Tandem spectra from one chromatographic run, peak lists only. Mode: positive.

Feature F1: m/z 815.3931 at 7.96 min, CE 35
+ (0-5%): 89.0594 133.0858 247.9907 255.2328 419.8926 498.4153 613.3032 704.5491 775.6458. ++ (5-25%): 153.1380 184.0726 815.3917. ++++ (60-100%): 685.4341.

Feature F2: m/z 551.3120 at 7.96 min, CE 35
+++ (25-60%): 85.0222 133.0856 154.9500 190.7910 208.0098 218.9811 327.0776. ++++ (60-100%): 89.0595.

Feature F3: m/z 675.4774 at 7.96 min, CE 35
+++ (25-60%): 100.0717 140.9222 145.1016 191.9513 264.9654 381.2349 419.0128 519.0182 618.1660. ++++ (60-100%): 89.0596 133.0856.

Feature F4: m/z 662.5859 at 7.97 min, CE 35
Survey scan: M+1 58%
++ (5-25%): 163.8688 167.1321 191.7754 250.2292. +++ (25-60%): 327.0779 383.1412 439.2030 495.2655. ++++ (60-100%): 662.5860.

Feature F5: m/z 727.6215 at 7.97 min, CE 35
+ (0-5%): 90.0956 95.0859 105.9080 137.0965 149.0967 396.9005 505.7922. ++ (5-25%): 85.1013 89.0601 133.0863 135.0810 163.1127 685.4356 691.6029 709.6176. +++ (25-60%): 165.0918 447.3866. ++++ (60-100%): 429.3756 686.4436 727.6300.

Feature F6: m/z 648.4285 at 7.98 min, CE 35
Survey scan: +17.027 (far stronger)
++++ (60-100%): 89.0594 140.8290 195.0124 323.7343 440.0603 495.2162 495.2603 527.4135 586.7368.

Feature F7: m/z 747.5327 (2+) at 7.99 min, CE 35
++ (5-25%): 134.0892 178.1150 186.0774 197.9129 202.7193 215.1499 221.1379 243.1505 313.2735 341.3421 396.1251 469.3647 678.3451 688.5180 749.4089. +++ (25-60%): 173.4550 177.1118 184.0729 731.5399 749.5322. ++++ (60-100%): 133.0856 173.4644.

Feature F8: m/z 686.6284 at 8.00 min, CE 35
++++ (60-100%): 89.0594 113.0593 133.0854 241.2153 523.4704.

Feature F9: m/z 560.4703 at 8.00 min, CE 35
++++ (60-100%): 78.8697 91.8647 184.9268 369.3519 421.3748 431.3117 495.0315.

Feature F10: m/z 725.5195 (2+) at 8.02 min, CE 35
++ (5-25%): 207.6378 229.6517 236.1489 283.1740 309.1903 341.3413 385.3685 488.3931 685.4329 717.0056 717.5053 916.5655 1005.6341 1124.8191 1125.8223 1168.8438 1213.8916. +++ (25-60%): 221.1378 725.5201. ++++ (60-100%): 133.0855 173.4614 177.1117.

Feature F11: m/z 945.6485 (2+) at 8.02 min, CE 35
++ (5-25%): 166.5942 172.6395 187.9037 197.9485 216.4748 219.0102 225.5893 226.5255 257.9355 301.9330 315.0913 953.2840 1240.5332 1344.4128 1780.1990 1812.2474. ++++ (60-100%): 173.4600.

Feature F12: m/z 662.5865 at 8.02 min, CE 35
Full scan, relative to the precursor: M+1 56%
+ (0-5%): 139.0585 275.8686 336.3256 353.3528 378.3992 439.2044 495.2626 642.6593. ++ (5-25%): 617.5952. ++++ (60-100%): 662.5856.

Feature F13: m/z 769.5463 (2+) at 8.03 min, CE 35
++ (5-25%): 133.6154 134.2871 135.1161 141.4379 151.0862 165.0904 276.7261 309.1918 341.3401 414.5439 429.3730 435.5010 616.9222 725.6058 857.1054. +++ (25-60%): 177.1119 771.0506. ++++ (60-100%): 133.0856 173.4565 173.4660 184.0729.

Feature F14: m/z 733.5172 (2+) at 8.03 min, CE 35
++ (5-25%): 134.0888 143.5077 145.4508 177.1114 184.0731 218.6023 221.1383 243.1513 282.2794 309.1900 513.3011 588.4817 599.1720 789.6749 890.1402. +++ (25-60%): 133.0854 310.3097 593.5390. ++++ (60-100%): 173.4610.

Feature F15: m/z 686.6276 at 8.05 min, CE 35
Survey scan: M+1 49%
+++ (25-60%): 81.9340 83.0491 113.1501 133.0858 141.0203 173.0798 463.5490 508.7595. ++++ (60-100%): 89.0594 113.0593.

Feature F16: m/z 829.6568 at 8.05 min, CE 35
++ (5-25%): 90.0623 105.8483. +++ (25-60%): 100.0865 194.9885 237.8931 283.1330 610.7768 610.8429 647.7132 742.0723 829.6461. ++++ (60-100%): 184.0728.

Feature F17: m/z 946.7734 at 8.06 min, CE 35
+++ (25-60%): 95.0513 132.1503. ++++ (60-100%): 133.0855 135.0524 219.0798 227.1783 393.3679 414.8854 432.4158 446.9607 554.7460 554.8171 719.5411 828.9886 874.8208.

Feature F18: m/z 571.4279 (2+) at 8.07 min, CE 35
++ (5-25%): 134.0890 144.1509 176.1677 178.1148 179.1155 185.1415 211.4223 283.1740 320.2724 338.6830 340.5979 371.2280 372.2309 429.2647 631.5740. +++ (25-60%): 173.4546 177.1120 373.2343 555.4368 573.3636. ++++ (60-100%): 133.0856 173.4643.

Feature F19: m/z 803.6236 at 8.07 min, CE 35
++ (5-25%): 101.9700 124.9995 135.0321 181.0959 182.0898 185.0766 221.1272 266.1568 279.7322 413.9892 477.2596 511.6835. +++ (25-60%): 803.6218. ++++ (60-100%): 184.0729.

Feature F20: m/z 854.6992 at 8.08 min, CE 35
++ (5-25%): 125.9160. +++ (25-60%): 121.9799 127.8663 177.1703 181.1057 195.2250 275.1095 282.7323 291.7365 294.2674 602.3596. ++++ (60-100%): 854.7048.

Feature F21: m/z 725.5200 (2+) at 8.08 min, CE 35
++ (5-25%): 131.0699 178.1154 199.1246 221.1378 229.6510 236.1485 243.1514 309.1911 341.3413 353.2151 355.7916 488.3923 591.3645 717.5074 725.5216 872.5389 916.5660 1212.8705 1213.8727. +++ (25-60%): 177.1118. ++++ (60-100%): 133.0856 173.4591.

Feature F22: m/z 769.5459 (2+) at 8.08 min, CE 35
++ (5-25%): 131.0697 147.3356 147.3444 147.3639 147.3744 168.2671 173.4667 221.1384 243.1504 309.1906 328.9851 341.3413 385.3682 706.6000 761.0342 769.5441 855.5170 1513.8180. +++ (25-60%): 147.3542 173.4574 177.1116. ++++ (60-100%): 133.0854.

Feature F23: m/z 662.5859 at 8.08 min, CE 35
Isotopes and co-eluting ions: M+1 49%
+ (0-5%): 336.3256 353.3521 383.1406 610.7182 660.5667. ++ (5-25%): 617.5967. ++++ (60-100%): 662.5863.

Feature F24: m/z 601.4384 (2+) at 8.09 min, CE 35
++ (5-25%): 131.0699 134.0890 199.1251 221.1374 265.1639 269.4655 309.1910 313.3101 366.5611 380.8792 416.2564 460.2878 460.3253 490.2890 519.2828 585.4453 593.4285 742.3613 901.8775. +++ (25-60%): 177.1118. ++++ (60-100%): 133.0855 173.4611.

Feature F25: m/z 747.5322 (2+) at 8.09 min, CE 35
++ (5-25%): 134.0889 147.3437 147.3530 147.3629 147.3734 147.3823 173.4667 184.0731 221.1376 233.1891 265.1632 545.3976 643.0402 662.5361 731.5375 749.0382 927.9048 1171.6271. +++ (25-60%): 173.4570 177.1117. ++++ (60-100%): 133.0855 282.2786.

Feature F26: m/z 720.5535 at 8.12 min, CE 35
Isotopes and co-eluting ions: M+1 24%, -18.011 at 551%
+ (0-5%): 83.0857 85.1014 89.0599 97.1015 109.1018 268.2645 299.2607 439.0520 523.5119 667.5894. ++ (5-25%): 95.0859. ++++ (60-100%): 579.5383.

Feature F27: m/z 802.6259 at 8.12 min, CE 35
+ (0-5%): 87.0997 89.0595 107.9959 117.0403 167.9020. ++ (5-25%): 124.9994 183.7820 185.0766 234.1775 283.2648 339.2891 340.2923 483.5005 605.5416 732.0613 802.6182. ++++ (60-100%): 184.0729.

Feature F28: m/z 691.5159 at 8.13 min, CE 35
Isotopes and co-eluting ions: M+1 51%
+ (0-5%): 110.0344 691.5242. ++++ (60-100%): 151.0611.

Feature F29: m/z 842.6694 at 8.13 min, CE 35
+++ (25-60%): 95.1214. ++++ (60-100%): 114.0704 147.0543 158.1872 161.8033 259.7102 497.0421.

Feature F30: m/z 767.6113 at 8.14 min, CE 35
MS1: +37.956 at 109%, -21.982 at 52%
++ (5-25%): 89.0594 113.9712 127.0705 128.8828 160.0062 170.9934 185.8171 233.2200 234.2907 271.8870 281.7598 344.0135 347.4180 384.8477 401.7025 424.5186 436.7878 604.6501. +++ (25-60%): 173.1532 323.2937. ++++ (60-100%): 767.6171.

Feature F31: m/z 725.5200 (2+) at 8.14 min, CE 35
++ (5-25%): 134.0890 178.1152 199.1249 236.1489 265.1644 283.1752 309.1898 327.2023 341.3411 353.2167 456.3699 474.3790 488.3968 591.3668 718.0112 917.5750 1037.7719 1170.8624. +++ (25-60%): 177.1116 221.1382. ++++ (60-100%): 133.0856 173.4599.

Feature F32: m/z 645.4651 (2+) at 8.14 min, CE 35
++ (5-25%): 121.1008 123.1165 135.1166 149.1321 197.0966 203.1793 227.1064 239.1060 250.4216 293.1523 307.1672 314.1926 451.2422 629.5967 647.3964 647.5537. +++ (25-60%): 187.0750 251.1064 647.4585. ++++ (60-100%): 173.4622 225.0905 647.6204.

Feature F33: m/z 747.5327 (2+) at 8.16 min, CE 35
+ (0-5%): 134.0890 142.0260 147.3507 147.3616 184.0728 221.1378 385.3666 549.3374 731.5422 749.0367 1169.8599. ++ (5-25%): 133.0855 173.4619 177.1116 283.2821 369.3512 380.2563. ++++ (60-100%): 282.2786.

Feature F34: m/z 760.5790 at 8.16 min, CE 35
+ (0-5%): 89.0595 133.0858 616.5883 709.6140. ++ (5-25%): 86.0961 124.9995. ++++ (60-100%): 184.0730.

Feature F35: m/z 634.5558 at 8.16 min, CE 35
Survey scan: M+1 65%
++ (5-25%): 89.0595 112.9056 126.9696 133.0856 183.2101 239.1487 241.2159. ++++ (60-100%): 634.5567.

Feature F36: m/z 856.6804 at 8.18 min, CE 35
+++ (25-60%): 91.9449 103.9423 107.0346 143.1431 145.8092. ++++ (60-100%): 197.0802 459.5500 572.7416 665.4105 830.5605.

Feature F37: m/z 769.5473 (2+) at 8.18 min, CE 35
++ (5-25%): 131.0701 175.0961 199.1248 221.1378 251.6650 265.1647 283.1747 309.1909 341.3412 385.3682 402.2373 761.5332 769.5466 960.5883 1004.6173 1212.8790 1257.9009 1300.9252 1301.9279. +++ (25-60%): 173.4639 177.1118. ++++ (60-100%): 133.0855.

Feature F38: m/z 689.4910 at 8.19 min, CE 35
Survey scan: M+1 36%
++++ (60-100%): 151.0612.

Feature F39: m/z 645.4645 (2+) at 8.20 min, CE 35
++ (5-25%): 119.0853 121.1008 123.1166 133.0854 135.1166 147.1164 149.1320 353.1558 365.9533 647.7347 656.2457 747.2330 829.3109. +++ (25-60%): 187.0752 227.1060 251.1059 647.5504. ++++ (60-100%): 173.4563 173.4659 225.0905 647.4589 647.6191.

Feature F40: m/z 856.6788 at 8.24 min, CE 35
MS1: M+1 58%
+++ (25-60%): 95.9085 103.9854 121.1009 121.9515 141.1438 220.2368. ++++ (60-100%): 197.0801 366.9278 374.0750 395.7823 577.8326.

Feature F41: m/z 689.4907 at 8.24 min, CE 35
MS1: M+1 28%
+ (0-5%): 89.0595 133.0854 150.0770. ++++ (60-100%): 151.0611.

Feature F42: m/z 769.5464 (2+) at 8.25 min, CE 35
++ (5-25%): 131.0698 173.4670 175.0967 199.1248 199.6264 265.1634 283.1755 302.1522 341.3414 353.2156 385.3686 402.2374 761.5295 769.5438 960.5912 993.7598 1090.8223 1406.1423. +++ (25-60%): 177.1117 221.1379. ++++ (60-100%): 133.0855 173.4579.

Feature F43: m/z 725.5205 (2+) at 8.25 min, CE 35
++ (5-25%): 134.0888 147.3570 175.0962 221.1378 221.6395 236.1484 283.1746 341.3415 342.3441 383.3306 386.3712 488.3942 717.5023 718.0078 916.5727 1037.7715 1049.6475 1125.8221 1169.8472. +++ (25-60%): 173.4598 177.1117. ++++ (60-100%): 133.0855.

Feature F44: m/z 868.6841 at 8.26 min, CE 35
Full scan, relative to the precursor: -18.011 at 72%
+++ (25-60%): 91.9618 94.0029 108.0104. ++++ (60-100%): 187.7821 315.7209 335.8704 368.3822 388.9618.

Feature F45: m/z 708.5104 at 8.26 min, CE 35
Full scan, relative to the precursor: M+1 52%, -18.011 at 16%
+ (0-5%): 87.0439 133.0857 328.0809 329.0841 346.1650 383.1404 385.1481 439.2021 495.2663 551.3273. ++ (5-25%): 89.0597 384.1449 440.2066 441.2105 552.3320 608.3937 664.4551. +++ (25-60%): 496.2695 497.2725 553.3348 609.3964. ++++ (60-100%): 665.4594.

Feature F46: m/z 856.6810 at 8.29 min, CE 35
+++ (25-60%): 141.9925 188.8227 196.8272 266.7336 282.9242 339.6913 439.1798 482.5201 535.7825 579.4533 646.1221. ++++ (60-100%): 197.0801.

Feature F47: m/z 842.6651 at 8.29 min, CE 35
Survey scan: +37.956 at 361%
++ (5-25%): 89.0593 94.8745 123.8387 174.1734. +++ (25-60%): 184.0731 301.6690 344.7647 413.8985 466.4985 557.6917 782.7419. ++++ (60-100%): 797.6395.

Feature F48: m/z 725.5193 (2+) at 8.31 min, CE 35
++ (5-25%): 173.4537 198.6316 221.1375 341.3417 383.3303 395.7870 430.3751 447.3825 459.5391 556.1427 591.8624 709.6123 727.0279 918.5765 966.5765. +++ (25-60%): 165.0905 177.1118 367.3362 429.3721. ++++ (60-100%): 133.0855 173.4634 727.6226.

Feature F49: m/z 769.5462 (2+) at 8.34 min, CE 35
++ (5-25%): 131.0700 173.4670 175.0959 199.1247 265.1633 296.5597 309.1906 341.3411 353.2176 385.3680 429.3725 441.2678 761.5308 769.5463 960.5987 1048.6371 1123.5300 1199.0698. +++ (25-60%): 173.4579 177.1118 221.1377. ++++ (60-100%): 133.0855.

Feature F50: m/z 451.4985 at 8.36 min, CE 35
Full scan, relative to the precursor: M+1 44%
+ (0-5%): 173.4563 173.4658 288.9624. ++++ (60-100%): 451.4983.

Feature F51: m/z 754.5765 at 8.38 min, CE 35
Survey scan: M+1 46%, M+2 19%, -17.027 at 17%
+ (0-5%): 89.0594 95.0852 97.1009 109.1010 133.0857 137.0959 143.0853 217.1467 263.7671 481.3534 494.9273 506.0056. ++ (5-25%): 227.1273 252.1744 429.3734 472.4155 680.5416 754.5775. ++++ (60-100%): 165.0907.

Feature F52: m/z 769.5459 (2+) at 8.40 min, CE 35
++ (5-25%): 131.0700 134.0888 173.4673 199.1249 221.6395 283.1744 309.1906 327.2011 341.3406 353.2160 385.3677 429.3721 761.5344 769.5461 960.5923 1048.6488 1136.6929 1257.9017. +++ (25-60%): 221.1380. ++++ (60-100%): 133.0855 173.4578 177.1118.

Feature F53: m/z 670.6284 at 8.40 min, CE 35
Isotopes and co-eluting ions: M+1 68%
+ (0-5%): 85.1009 133.0854 283.2635 652.5814. ++++ (60-100%): 670.6276.

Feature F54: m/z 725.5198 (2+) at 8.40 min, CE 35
++ (5-25%): 134.0889 173.4677 178.1155 221.1377 430.3764 691.6033 708.6087 709.6082 718.0053 727.0213 1014.8557 1040.3864 1094.6914. +++ (25-60%): 165.0906 177.1117 367.3361 383.3309 447.3832. ++++ (60-100%): 133.0855 173.4583 429.3725 727.6208.

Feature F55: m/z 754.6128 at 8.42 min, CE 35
+ (0-5%): 143.0855 179.1064. ++ (5-25%): 252.1744 429.3729 472.4154 680.5413. ++++ (60-100%): 165.0907.

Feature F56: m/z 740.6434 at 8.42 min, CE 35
++ (5-25%): 89.0594 135.0395 161.1322 165.0909 312.1328. ++++ (60-100%): 740.6375.

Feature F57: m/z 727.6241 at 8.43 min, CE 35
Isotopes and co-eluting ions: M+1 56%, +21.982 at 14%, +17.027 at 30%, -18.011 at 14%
+ (0-5%): 83.0858 85.1013 95.0857 109.1016 149.0965 177.0911 177.1126 181.0868 197.0819. ++ (5-25%): 89.0600 133.0866 135.0807 163.1122 191.1076 205.1234 219.1390 691.6063 709.6174. +++ (25-60%): 447.3865 727.6285. ++++ (60-100%): 165.0918 429.3759.

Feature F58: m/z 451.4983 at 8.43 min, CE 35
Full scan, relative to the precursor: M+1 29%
+ (0-5%): 73.0363 83.0223 89.0594 161.0043. ++++ (60-100%): 451.4982.

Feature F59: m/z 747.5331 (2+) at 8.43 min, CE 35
++ (5-25%): 161.1319 177.1117 282.2782 318.7514 329.8219 379.4741 385.3657 394.3877 395.8264 410.6407 469.3646 541.8943 564.8279 749.6022 823.5680 941.4785 1061.4623 1214.8763 1465.7222 1474.6293. +++ (25-60%): 133.0856. ++++ (60-100%): 173.4603.

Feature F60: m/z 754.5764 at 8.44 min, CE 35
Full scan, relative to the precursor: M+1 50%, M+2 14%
+ (0-5%): 89.0594 137.0956 205.1216. ++ (5-25%): 252.1743 429.3738 472.4157 680.5398 754.5774. ++++ (60-100%): 165.0907.

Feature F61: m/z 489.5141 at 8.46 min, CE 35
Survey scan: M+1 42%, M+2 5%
+ (0-5%): 173.4563 173.4660 429.3680. ++++ (60-100%): 489.5135.

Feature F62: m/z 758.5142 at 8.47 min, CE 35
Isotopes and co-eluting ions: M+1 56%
+ (0-5%): 95.0852 109.1009 137.0959 167.0554 179.1062 184.0733 205.1226 268.0799 269.9836 281.0506 283.2625 555.1827 583.6758. ++ (5-25%): 192.1180 299.0611 617.5471. +++ (25-60%): 758.5140. ++++ (60-100%): 165.0907 330.1495.

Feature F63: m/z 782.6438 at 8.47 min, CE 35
+++ (25-60%): 89.0596 113.1339 121.8343 135.1770 216.1943 217.1897 255.9960. ++++ (60-100%): 133.0856 199.7653 251.0294 264.2675 318.0046 380.9254 420.1476 525.5317 628.8666 637.2905 657.5486.

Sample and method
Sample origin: Homo sapiens
MS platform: Obitrap ID-X Tribrid
This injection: method: reversed-phase C18, positive ESI, lipidomics; decomposition stage: Skeletonised; material: tibial bone; time: 219 days post-mortem; clinical group: deceased body donor
Title: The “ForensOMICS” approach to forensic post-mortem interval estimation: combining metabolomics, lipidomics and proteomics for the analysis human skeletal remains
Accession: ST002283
